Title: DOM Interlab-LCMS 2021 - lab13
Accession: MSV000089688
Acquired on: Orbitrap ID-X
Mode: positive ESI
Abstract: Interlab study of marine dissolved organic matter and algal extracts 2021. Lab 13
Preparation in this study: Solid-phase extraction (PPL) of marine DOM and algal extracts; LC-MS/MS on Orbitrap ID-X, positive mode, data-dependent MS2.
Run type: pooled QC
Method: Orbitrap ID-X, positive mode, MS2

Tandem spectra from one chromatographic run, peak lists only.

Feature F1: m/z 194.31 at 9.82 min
Mass	135.18	194.31	58.12	130.15	107.16	112.10	153.18	112.08	135.18	102.12	173.54	176.25	89.06	110.07	71.03	145.63	187.94	194.35	142.64	112.12	103.98	143.57
Intensity	100	91	24	15	12	6	5	5	5	4	4	4	4	3	3	3	3	3	3	3	3	3

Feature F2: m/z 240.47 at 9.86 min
Mass	240.47	173.54	173.55	57.13	119.08	187.85	73.31	79.00	72.51	146.78	86.07	132.00	63.99
Intensity	100	21	14	8	7	6	6	6	6	6	6	6	5

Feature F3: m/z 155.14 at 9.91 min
Mass	155.31	73.15	114.20	114.08	55.11	73.01	83.17	132.11	155.14	91.04	121.18	50.68	86.89	61.34	92.83	61.99	95.90	63.45	79.19	52.97
Intensity	100	31	27	16	11	8	8	7	6	6	5	5	5	5	5	5	5	5	4	4

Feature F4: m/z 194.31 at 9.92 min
Mass	135.18	194.31	58.12	130.15	107.16	71.01	173.54	112.08	112.10	102.12	149.21	194.27	146.85	71.03	109.07	153.75	194.35	146.71	114.34	61.38	57.44	146.85
Intensity	100	96	24	11	10	6	6	6	5	4	4	4	4	3	3	3	3	3	3	3	3	3

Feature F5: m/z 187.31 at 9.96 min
Mass	88.11	187.31	55.11	83.17	120.09	60.05	146.20	173.54	67.67	105.15	142.69	121.62	167.53	121.35	100.07	86.62	65.37	61.19	132.61	53.28
Intensity	100	51	19	17	7	6	6	6	4	4	4	4	4	4	3	3	3	3	3	3

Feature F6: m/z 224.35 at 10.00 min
Mass	224.35	93.16	114.08	165.22	155.14	79.13	121.18	183.17	132.11	160.13	142.10	91.14	58.12	60.14	201.17	73.01	179.17	156.13	119.17	95.14	173.54	178.13
Intensity	100	76	64	38	35	28	28	28	24	19	18	15	14	7	7	6	6	6	5	5	4	4

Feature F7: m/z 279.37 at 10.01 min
Mass	137.20	220.28	219.27	173.54	195.13	235.04	61.80	181.34	154.76	151.48	111.07	114.36	70.49	80.57	165.55	76.96
Intensity	100	43	14	10	5	4	3	3	3	3	3	3	3	3	3	3

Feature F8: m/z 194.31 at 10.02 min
Mass	194.31	135.18	58.12	130.15	107.16	112.08	149.21	173.54	71.01	112.10	110.07	102.12	112.12	135.18	181.67	60.00	124.22	68.69	146.87	162.31	128.99	70.78
Intensity	100	91	20	13	9	8	7	6	4	4	4	4	4	3	3	3	3	3	3	3	3	3

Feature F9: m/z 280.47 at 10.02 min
Mass	137.20	280.37	220.28	219.27	173.55	57.13	173.54	57.33	78.57	105.12	58.05	77.32	56.44	102.39	162.60	67.06
Intensity	100	89	33	17	9	6	6	4	4	4	4	4	4	4	4	4

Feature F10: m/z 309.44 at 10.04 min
Mass	309.44	59.11	173.54	117.21	309.46	66.79	309.47	221.12	62.23	87.54	202.19	67.59	69.07	60.33	126.56	80.94	66.02	66.79	63.23	99.13	99.28	154.55
Intensity	100	25	12	5	5	3	3	3	3	3	3	2	2	2	2	2	2	2	2	2	2	2

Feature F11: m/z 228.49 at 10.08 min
Mass	228.49	120.09	164.10	60.14	126.14	95.18	164.13	143.13	119.09	173.55	187.14	109.21	228.26	81.15	146.10	133.23	55.99	67.12	57.52	228.46	175.32	91.04
Intensity	100	29	13	13	12	12	9	9	9	8	7	7	7	7	6	6	6	5	5	5	5	5

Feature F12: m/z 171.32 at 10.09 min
Mass	171.32	72.12	89.16	83.17	55.11	80.18	148.17	153.58	124.96	130.22	100.36	122.66	56.50	56.11	108.34
Intensity	100	82	49	21	19	5	5	5	4	4	4	4	4	4	4

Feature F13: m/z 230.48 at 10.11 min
Mass	58.12	106.07	59.13	150.10	191.17	62.12	168.13	173.54	213.45	57.13	71.16	194.29	214.72	207.46	147.13	110.52	104.78	65.87	76.69	90.74	93.20
Intensity	100	41	23	22	20	17	10	8	8	6	4	3	3	3	3	3	3	3	3	3	3

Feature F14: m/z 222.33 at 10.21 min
Mass	222.33	58.12	119.17	178.30	91.14	135.18	163.20	112.08	181.17	173.55	118.16	153.15	173.54	222.37	140.10	58.12	126.25	84.42	110.05	69.30	62.67	65.51
Intensity	100	57	51	41	31	28	23	18	14	14	11	11	10	9	8	7	6	6	6	5	5	5

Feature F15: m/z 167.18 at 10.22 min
Mass	85.04	126.11	103.07	144.14	57.02	167.18	167.27	121.10	126.18	107.19	57.09	93.05	55.07	102.35	73.12	119.95	86.86	91.14	50.08	57.06
Intensity	100	33	14	13	8	7	5	5	4	3	3	3	3	3	3	3	3	3	3	3

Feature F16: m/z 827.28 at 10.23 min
Mass	173.54	173.55	439.79	440.80	177.34	191.37	478.74	517.21	305.85	200.12	177.27	327.70	95.18	164.40	163.13	151.58	142.13	138.44	138.46	128.16	128.17	110.12
Intensity	100	40	36	32	19	17	15	11	11	11	10	10	10	10	10	9	9	9	9	8	7	7

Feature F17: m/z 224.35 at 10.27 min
Mass	224.35	93.16	114.08	165.22	155.14	183.17	121.18	160.13	132.11	79.13	142.10	58.12	91.14	60.14	156.13	119.17	73.01	201.17	179.17	173.54	57.00	95.14
Intensity	100	56	51	34	32	23	21	21	20	16	15	13	9	8	6	6	5	5	5	4	4	3

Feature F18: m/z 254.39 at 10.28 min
Mass	198.28	254.39	85.04	126.11	144.14	91.12	173.54	103.07	87.13	128.84	173.55	163.10	149.47	249.79	94.59	182.63	128.61	131.04	81.17	67.67	63.02
Intensity	100	50	35	21	17	8	7	7	6	5	5	5	5	5	5	5	4	4	4	4	4

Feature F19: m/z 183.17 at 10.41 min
Mass	142.12	119.09	114.08	155.14	173.55	132.10	59.99	183.37	123.20	73.01	57.00	183.17	183.32	100.03	95.18	89.90	144.33	163.14	136.49	95.15	60.87	93.53
Intensity	100	69	56	34	31	25	17	15	13	11	10	10	7	6	6	5	5	5	5	5	5	5

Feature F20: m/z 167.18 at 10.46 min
Mass	85.04	126.11	103.07	144.14	57.02	167.18	121.10	126.18	54.91	122.54	62.14	107.19	51.17	167.25	97.62
Intensity	100	23	17	14	13	8	7	5	3	3	3	3	3	3	2

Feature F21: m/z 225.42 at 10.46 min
Mass	225.42	118.10	225.35	162.13	100.21	85.04	144.14	141.14	117.09	144.10	61.10	162.17	94.17	100.07	140.13	93.16	143.26	166.22	83.17	114.08	185.17	173.54
Intensity	100	71	40	36	34	30	28	24	23	17	15	14	14	12	11	11	11	11	11	10	10	9

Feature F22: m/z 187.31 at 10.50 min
Mass	88.11	187.31	83.17	55.11	173.54	105.15	91.97	162.26	115.52	97.94	95.67	129.13	102.11	93.53	163.32
Intensity	100	48	27	17	15	8	6	5	5	5	5	5	5	5	4

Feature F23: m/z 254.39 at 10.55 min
Mass	198.28	254.39	85.04	173.54	126.11	167.18	144.14	91.12	83.14	103.07	139.92	92.03	188.10	56.74	71.39	58.84	70.46	82.49	148.46	172.82	166.66	185.21
Intensity	100	54	30	21	14	14	10	6	5	5	5	5	5	5	4	4	4	4	4	4	4	4

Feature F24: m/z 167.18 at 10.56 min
Mass	85.04	126.11	103.07	144.14	167.18	57.02	126.18	121.10	126.10	65.40	107.16	167.27	85.14	125.20	59.33	101.27	151.34	118.75	99.91	80.23	141.01	75.16
Intensity	100	21	17	12	9	8	6	6	4	4	4	4	3	3	3	3	3	3	3	3	3	3

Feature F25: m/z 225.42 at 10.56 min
Mass	225.42	118.10	225.35	162.13	85.04	100.21	117.09	141.14	144.14	94.17	144.10	100.07	185.17	114.08	140.13	93.16	61.10	83.17	162.17	143.26	99.06	166.22
Intensity	100	87	40	38	35	35	31	25	20	20	19	16	15	14	14	14	13	13	11	10	8	8

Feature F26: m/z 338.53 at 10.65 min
Mass	186.26	108.15	135.25	338.53	168.23	153.28	173.54	93.16	97.16	107.19	154.20	274.23	69.14	173.55	95.18	67.12	81.15	187.26	228.16	200.84	188.24	63.99
Intensity	100	61	47	32	21	19	18	15	13	12	11	11	11	9	9	8	8	6	6	5	5	5

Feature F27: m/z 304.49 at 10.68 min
Mass	137.20	173.54	152.22	113.17	241.38	304.60	133.23	255.41	156.46	297.10	61.70	304.49	113.77	172.79	84.19	131.66	127.72	175.06	79.24	291.08
Intensity	100	29	26	15	8	7	5	5	4	4	4	4	4	4	3	3	3	3	3	3

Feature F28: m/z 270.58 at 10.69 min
Mass	270.58	173.54	230.48	158.35	58.12	253.37	71.16	57.13	107.19	203.23	180.59	151.23	239.86	135.63	141.49	137.92	69.58	81.64	113.17	143.06
Intensity	100	15	12	8	6	5	4	4	3	3	3	3	3	3	3	3	3	3	3	3

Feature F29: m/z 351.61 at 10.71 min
Mass	137.20	173.54	306.51	182.33	101.16	138.20	351.53	110.98	99.33	118.11	135.28	130.20	110.45	190.02	260.42	86.01	95.87	162.13	82.43
Intensity	100	22	17	6	6	5	5	5	4	4	4	4	4	4	4	4	4	4	3

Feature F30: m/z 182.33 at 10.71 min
Mass	182.33	69.14	109.21	133.23	182.19	140.13	167.15	135.25	58.09	107.19	81.15	153.28	67.12	126.22	114.20	151.26	138.26	142.12	173.54	105.17	117.09	93.16
Intensity	100	41	29	27	27	16	14	14	13	12	11	11	10	10	10	9	8	8	7	6	6	6

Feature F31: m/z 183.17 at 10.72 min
Mass	142.12	114.08	119.09	183.34	155.14	59.99	132.10	183.37	183.17	73.01	110.21	173.54	69.14	57.00	183.19	160.13	134.24	109.21	142.10	154.28	70.14	136.79
Intensity	100	67	67	46	43	23	21	12	12	12	12	10	9	8	8	8	8	7	6	5	5	5

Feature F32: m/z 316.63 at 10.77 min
Mass	316.63	173.54	106.19	88.16	255.48	316.60	70.13	230.22	171.58	65.43	59.07	250.30	62.51	84.05	81.64	110.17	100.05	126.88	93.62	101.00	67.32	96.11
Intensity	100	30	25	24	13	9	7	7	7	6	6	6	6	6	6	5	5	5	5	5	5	5

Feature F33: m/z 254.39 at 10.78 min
Mass	198.28	254.40	85.04	173.54	126.11	144.14	167.18	83.14	87.13	71.55	91.12	56.19	62.55	62.58	115.00	114.50	72.71
Intensity	100	55	26	18	13	12	11	8	6	5	5	5	4	4	4	4	4

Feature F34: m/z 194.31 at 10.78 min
Mass	194.31	135.18	58.12	173.54	176.25	107.16	173.55	112.08	130.15	153.18	153.16	148.17	153.15	161.08	80.05	51.35	143.74	119.42	51.39	146.34	84.93	106.32
Intensity	100	86	24	22	8	8	7	6	6	6	4	4	3	3	3	3	3	3	3	2	2	2

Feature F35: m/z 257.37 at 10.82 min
Mass	257.37	239.34	211.32	187.26	215.28	173.55	183.30	173.54	229.35	109.21	67.03	77.50	239.43	63.01	60.88
Intensity	100	52	28	15	12	9	6	6	5	5	4	4	4	4	4

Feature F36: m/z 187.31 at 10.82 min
Mass	88.11	187.31	83.17	55.11	173.54	120.09	146.20	119.09	142.12	118.11	52.53	94.65	147.13	106.87	187.41	82.77	66.20	183.78	59.88
Intensity	100	72	31	16	12	9	7	6	6	6	5	5	5	5	5	5	5	5	5

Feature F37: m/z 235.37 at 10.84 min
Mass	57.13	235.37	179.25	217.34	161.22	173.55	235.44	189.31	110.07	151.23	154.10	173.54	175.25	123.17	180.26	235.40	112.98	81.84	162.23	91.89	70.20	181.06
Intensity	100	89	50	13	11	11	8	8	7	6	5	5	5	4	4	4	3	3	3	3	3	3

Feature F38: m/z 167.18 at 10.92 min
Mass	85.04	103.07	126.11	57.02	121.10	144.14	126.18	149.24	65.39	53.01	126.25	107.16	70.74	60.25	83.94	58.01
Intensity	100	19	16	10	8	7	5	4	4	4	4	4	4	3	3	3

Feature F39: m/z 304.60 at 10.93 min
Mass	304.60	91.14	212.45	58.12	173.54	213.45	113.17	213.82	149.06	81.90	146.09
Intensity	100	40	26	15	2	1	1	1	1	1	1

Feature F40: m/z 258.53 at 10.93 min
Mass	58.12	173.12	173.54	62.12	59.13	241.51	155.10	196.16	89.47	178.13	67.21	57.13	121.22	99.92	73.99	132.82	232.05	227.49	108.58	160.85	103.67	66.41
Intensity	100	33	28	22	20	15	12	9	9	9	8	8	8	8	8	8	8	8	8	8	8	8

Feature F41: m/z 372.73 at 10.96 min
Mass	269.53	372.73	173.54	268.53	116.17	93.13	270.54	188.04	130.19	106.45	249.87	131.91	364.09	74.14	287.77	119.09	350.60	91.03	110.12
Intensity	100	92	41	24	21	11	8	7	7	6	6	6	6	6	6	6	5	5	5

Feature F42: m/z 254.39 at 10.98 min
Mass	198.28	254.39	173.55	85.04	126.11	167.18	173.54	144.14	87.13	96.61	212.22	83.14	125.08	66.79	99.63	177.75	169.05	70.84	87.52	102.22
Intensity	100	42	33	22	10	9	8	6	6	4	4	4	4	4	4	4	4	4	3	3

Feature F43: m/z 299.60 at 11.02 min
Mass	282.56	258.53	58.12	299.60	283.56	173.54	89.15	259.54	80.22	57.13	141.05	77.79	195.32	171.60	240.51	80.95	206.75	222.70	133.87	66.98	104.72	104.94
Intensity	100	46	14	8	8	5	3	2	2	2	2	2	2	2	2	2	2	2	2	2	2	2

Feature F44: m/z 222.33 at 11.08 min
Mass	222.33	119.17	58.12	135.18	112.08	178.30	91.14	163.20	140.10	173.54	118.16	158.13	222.37	113.08	141.10	222.40	181.17	107.16	153.15	118.06	195.63	155.31
Intensity	100	63	58	45	42	38	37	26	15	14	13	12	11	11	9	8	7	7	6	6	6	6

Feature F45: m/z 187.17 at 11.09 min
Mass	88.11	187.31	83.17	55.11	173.54	120.09	142.12	143.13	146.20	119.09	146.13	124.31	105.15	123.09	56.75	52.31	69.61	126.99	63.44	58.50
Intensity	100	41	32	16	16	8	8	7	6	6	5	5	5	5	5	4	4	4	4	4

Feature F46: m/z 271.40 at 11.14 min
Mass	271.40	253.37	225.35	229.31	230.48	201.29	173.54	197.33	256.36	243.38	201.33	210.31	58.12	182.29	254.38	207.32	76.99	171.01
Intensity	100	45	30	12	11	7	6	6	5	4	3	3	2	2	2	2	1	1

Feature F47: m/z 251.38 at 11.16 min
Mass	251.38	57.13	177.30	195.26	81.15	205.33	97.16	173.54	149.21	59.11	159.27	69.07	125.18	69.14	135.18	79.13	107.16	93.16	200.19	127.07	72.98
Intensity	100	92	61	37	26	24	21	19	18	16	12	9	5	5	5	5	5	5	3	3	3

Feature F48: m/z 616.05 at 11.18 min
Mass	137.20	138.20	308.53	309.53	184.35	185.36	173.55	310.54	173.54	139.20	172.34
Intensity	100	28	16	13	7	3	3	2	2	2	1

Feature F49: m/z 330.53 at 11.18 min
Mass	330.66	330.53	106.19	88.16	146.85	146.84	330.64	312.64	70.13	205.08	267.14	99.08	160.09	79.35	173.55	173.54	289.46	143.65	146.86	182.14	146.87	133.18
Intensity	100	10	5	5	5	4	4	4	3	3	3	3	3	3	3	3	3	3	3	3	3	3

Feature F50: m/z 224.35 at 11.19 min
Mass	114.08	224.35	142.10	93.16	165.22	160.13	121.18	79.13	132.11	155.14	183.17	58.12	98.07	57.00	91.14	73.01	60.14	156.13	201.17	119.17	178.13	138.10
Intensity	100	82	51	48	29	23	19	16	16	14	12	11	9	9	9	7	7	6	5	4	4	4

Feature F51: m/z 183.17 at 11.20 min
Mass	142.12	114.08	119.09	155.14	173.55	59.99	132.10	183.17	73.01	173.54	57.00	183.19	140.13	160.13	143.13	94.99	53.80	67.53	65.86	165.05	153.49	58.74
Intensity	100	55	53	32	26	23	21	12	12	11	5	4	4	4	4	3	3	3	3	3	3	3

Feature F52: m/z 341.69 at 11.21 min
Mass	296.59	341.69	173.54	297.59	301.37	341.60	231.79	108.79	131.72	89.63	126.24	138.26	187.53	143.22	86.18	87.13	76.42
Intensity	100	72	25	17	12	11	5	5	5	4	4	4	4	4	4	4	4

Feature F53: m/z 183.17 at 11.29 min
Mass	142.12	119.09	114.08	155.14	59.99	132.10	173.54	73.01	57.00	183.19	183.17	101.06	123.20	183.37	160.13	142.10	58.04	137.01	70.30	183.05	95.06	142.91
Intensity	100	72	51	33	23	21	17	14	9	7	7	6	6	6	5	5	4	4	3	3	3	3

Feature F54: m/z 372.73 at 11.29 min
Mass	372.73	93.13	75.10	173.54	120.20	287.35	116.17	100.05	79.84	112.41	245.24	325.67	100.63	86.01	291.49	159.32	231.95	239.27	87.44	140.10
Intensity	100	21	19	12	4	4	4	4	4	4	3	3	3	3	3	3	3	3	3	3

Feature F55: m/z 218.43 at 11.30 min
Mass	218.43	177.15	200.40	115.09	173.55	88.16	70.13	136.06	57.13	106.19	55.12	149.90	146.85	159.22	76.83	129.48	69.37	111.79	62.53	165.33	74.80	90.93
Intensity	100	17	10	10	8	7	7	7	6	6	4	4	4	4	4	4	4	4	4	4	4	3

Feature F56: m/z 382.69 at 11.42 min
Mass	89.15	365.65	133.22	239.39	85.19	71.16	366.66	173.54	115.19	382.42	215.41	359.38	382.61	87.13	149.96	240.39	81.31	151.25	131.03	181.21	197.49	104.62
Intensity	100	87	72	56	36	32	22	16	16	13	10	10	7	7	7	6	6	6	6	6	6	6

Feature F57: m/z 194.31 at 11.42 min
Mass	135.18	194.31	58.12	107.16	112.08	149.21	130.15	153.18	112.10	173.55	135.19	173.54	124.28	130.11	119.81	128.11	70.65	71.01	123.86	137.17	73.88	58.24
Intensity	100	94	22	13	10	5	5	4	4	4	3	3	3	3	3	3	3	3	3	2	2	2

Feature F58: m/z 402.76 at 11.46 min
Mass	283.54	402.76	284.55	173.54
Intensity	100	39	16	2

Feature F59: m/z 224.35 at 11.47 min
Mass	114.08	224.35	155.14	183.17	93.16	165.22	160.13	132.11	142.10	121.18	79.13	58.12	156.13	91.14	73.01	179.17	173.55	201.17	60.14	57.00	95.14	178.13
Intensity	100	98	71	61	60	40	39	37	32	22	18	12	10	10	9	9	8	8	8	7	6	6

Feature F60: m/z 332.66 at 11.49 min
Mass	332.66	91.14	240.51	173.54	241.51	165.22	92.15	70.99	143.83	72.85	73.54	149.21	326.50	100.04	78.08	239.16	101.20	311.89	117.23	84.77	61.30	139.18
Intensity	100	38	27	6	2	2	2	1	1	1	1	1	1	1	1	1	1	1	1	1	1	1
